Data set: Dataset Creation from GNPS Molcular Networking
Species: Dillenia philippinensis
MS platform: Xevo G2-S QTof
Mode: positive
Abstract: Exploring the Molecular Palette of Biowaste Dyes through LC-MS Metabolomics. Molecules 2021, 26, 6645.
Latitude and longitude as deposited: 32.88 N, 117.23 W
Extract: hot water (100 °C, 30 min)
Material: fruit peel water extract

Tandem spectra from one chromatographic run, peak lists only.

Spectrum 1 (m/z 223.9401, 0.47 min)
82.985 37
98.977 22
108.961 100
109.962 37
110.956 28
126.968 19
128.970 18
138.969 74
139.976 27
140.973 29
141.961 18
154.972 46
156.972 21
182.964 92
183.964 23
184.962 29
186.038 19
201.976 19

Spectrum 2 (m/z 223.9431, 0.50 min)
82.979 38
84.982 18
98.979 22
108.961 100
109.962 33
110.960 29
126.970 45
138.969 85
139.974 22
140.966 20
149.914 18
154.967 38
155.967 17
156.972 17
182.961 70
183.975 20
184.956 35
200.980 19

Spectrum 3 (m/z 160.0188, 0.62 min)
77.036 9
79.053 5
89.035 4
91.051 3
103.052 4
105.066 14
106.065 5
115.051 100
116.052 11
117.055 58
118.060 3
130.064 12
131.074 7
132.079 40
133.054 9
134.059 19
142.066 12
143.070 11

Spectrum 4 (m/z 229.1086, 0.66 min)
70.063 33
96.083 2
114.055 5
124.077 5
142.085 100
143.092 6
170.081 3

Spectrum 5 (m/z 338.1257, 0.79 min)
70.063 41
85.031 21
86.098 24
112.077 18
113.069 49
114.055 33
127.037 17
129.097 27
146.061 24
159.076 72
162.076 21
176.108 30
237.090 100
254.117 39
267.100 26
285.107 43
303.116 21
321.134 16

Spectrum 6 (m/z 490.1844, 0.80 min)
84.043 11
86.093 9
102.053 15
130.048 33
134.049 17
148.059 100
149.064 11
185.162 10
191.041 19
227.042 10
243.126 8
261.079 9
290.117 10
309.083 10
310.116 9
310.989 9
317.084 11
359.164 10

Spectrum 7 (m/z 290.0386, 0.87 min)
98.973 15
101.006 19
110.010 21
110.973 11
125.015 12
137.017 13
140.022 12
143.016 11
146.022 41
152.019 12
155.025 45
158.996 16
161.025 21
170.033 15
170.997 20
182.032 23
191.038 76
200.044 100

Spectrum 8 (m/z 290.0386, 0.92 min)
98.973 11
101.006 17
110.010 21
110.973 11
125.013 14
131.018 11
137.017 14
143.016 17
146.019 44
152.019 15
155.028 40
158.996 16
161.025 18
170.030 15
170.997 16
182.032 28
191.038 99
200.042 100

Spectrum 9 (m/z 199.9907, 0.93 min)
84.956 21
92.002 17
97.030 24
98.973 100
101.006 38
110.010 25
110.973 98
116.010 13
124.990 17
127.037 13
130.066 15
143.009 17
152.981 13
157.075 17
158.996 24
160.069 13
170.997 29
183.000 20

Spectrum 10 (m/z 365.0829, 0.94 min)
110.984 3
140.003 4
157.006 4
167.998 8
185.045 28
186.004 100
187.010 13
188.019 3
201.015 4
203.054 71
204.020 5
229.022 4
246.032 53
247.034 11
258.030 4
275.057 4
276.032 10
302.151 4

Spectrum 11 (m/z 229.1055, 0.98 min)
70.063 46
84.085 2
96.081 4
98.059 2
114.057 7
124.075 7
126.088 2
142.085 100
143.087 6
170.086 3
172.096 2
184.073 2
186.091 17

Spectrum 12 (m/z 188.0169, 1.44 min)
91.051 14
93.057 6
106.063 6
106.903 5
107.068 4
108.905 4
115.053 16
116.063 3
117.061 8
118.064 100
119.069 6
127.058 3
142.066 10
143.072 25
144.080 14
146.059 53
147.067 4
170.062 7

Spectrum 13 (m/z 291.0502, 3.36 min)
119.047 3
123.042 42
124.050 2
139.036 100
140.042 5
147.045 13
161.062 7
165.057 5
179.071 2
207.062 5

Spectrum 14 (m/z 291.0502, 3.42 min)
119.053 2
123.042 41
124.045 3
139.036 100
140.042 3
147.045 12
161.059 5
165.054 6
207.062 5

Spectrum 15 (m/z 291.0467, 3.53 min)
119.049 4
123.042 44
124.047 3
139.036 100
140.042 6
147.045 15
151.036 2
161.059 5
165.054 5
207.068 5

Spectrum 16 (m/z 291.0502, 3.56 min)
119.049 2
123.042 43
124.047 2
139.036 100
140.042 5
147.045 13
161.062 5
165.054 5
179.069 2
207.062 5

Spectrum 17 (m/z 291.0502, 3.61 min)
119.049 3
123.042 39
124.045 3
139.036 100
140.044 4
147.045 15
161.062 6
165.054 5
179.071 2
189.053 2
207.065 7

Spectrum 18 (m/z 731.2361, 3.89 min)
123.042 38
127.037 58
139.036 19
151.039 7
163.036 17
247.060 47
259.060 9
271.061 30
273.079 14
275.057 31
287.055 32
289.073 57
301.071 38
409.091 100
410.097 12
427.100 34
443.095 25
579.119 12

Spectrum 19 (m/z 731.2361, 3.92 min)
123.042 41
127.037 58
139.036 18
151.041 7
163.036 16
247.060 50
259.060 7
271.061 28
273.079 16
275.057 32
287.055 30
289.073 63
301.071 42
409.091 100
410.093 12
427.104 42
443.095 27
579.114 14

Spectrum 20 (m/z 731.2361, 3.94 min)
123.042 41
127.037 55
139.036 16
151.036 8
163.039 16
247.060 48
259.060 7
271.061 26
273.076 16
275.054 32
287.055 30
289.069 67
301.071 45
409.091 100
410.097 13
427.104 44
443.095 29
579.119 16

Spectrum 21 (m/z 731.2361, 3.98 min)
123.042 40
127.037 53
139.036 15
151.036 7
163.036 17
247.060 51
259.060 8
271.061 27
273.072 17
275.054 27
287.055 26
289.069 72
301.071 46
409.091 100
410.097 13
427.104 52
443.100 32
579.119 17

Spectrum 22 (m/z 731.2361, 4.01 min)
123.042 45
127.037 55
139.036 18
151.041 11
163.036 18
247.060 56
259.063 10
271.061 27
273.072 19
275.057 30
287.052 30
289.073 79
301.071 37
409.095 100
410.093 14
427.104 47
443.095 38
579.119 19

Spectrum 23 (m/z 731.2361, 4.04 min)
123.044 62
127.039 70
139.041 30
153.022 18
163.041 29
247.060 63
259.066 12
271.068 38
273.076 25
275.057 32
287.059 37
289.073 89
301.075 43
409.087 100
410.089 16
427.104 44
443.095 36
579.119 21

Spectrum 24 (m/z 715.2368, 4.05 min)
123.042 47
127.039 75
139.041 25
151.044 10
163.039 29
247.060 57
271.061 31
273.072 21
275.061 31
287.052 38
289.066 77
290.079 11
301.067 37
409.095 92
410.097 16
427.104 100
428.103 14
563.120 16

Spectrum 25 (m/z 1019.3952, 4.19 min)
139.041 4
247.060 15
271.061 5
289.073 44
301.075 4
397.096 6
407.078 5
409.095 8
425.086 14
427.104 8
443.104 9
451.108 4
559.122 7
577.141 48
578.149 7
731.164 100
732.160 24
867.181 5

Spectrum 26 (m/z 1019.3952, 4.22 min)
139.036 5
247.063 19
271.061 11
289.073 56
290.068 7
301.082 5
397.092 6
407.078 7
409.099 8
425.086 13
427.104 9
443.104 12
535.132 5
559.122 7
577.131 51
578.144 9
731.164 100
732.171 24

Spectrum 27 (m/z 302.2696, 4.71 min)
70.062 12
88.077 50
102.087 15
106.086 63
137.022 21
139.036 17
147.050 12
149.021 12
153.022 22
165.017 13
201.056 14
229.050 21
257.009 32
258.283 17
275.010 20
284.295 100
285.007 14
285.311 22

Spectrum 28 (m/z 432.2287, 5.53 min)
105.066 100
106.075 7
111.044 2
119.053 3
121.062 27
122.068 2
129.051 3
147.065 3
267.124 6
387.186 11
388.189 3

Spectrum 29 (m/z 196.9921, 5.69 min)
65.038 5
67.051 11
68.997 5
77.036 42
79.052 9
81.032 6
95.049 22
105.033 37
106.037 5
108.023 6
109.029 12
123.042 100
124.047 5
125.020 10
133.025 16
141.017 5
151.036 47
154.023 6

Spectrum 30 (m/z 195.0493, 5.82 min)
77.036 31
93.033 7
95.047 100
96.049 3
121.026 54
149.056 18
167.068 16
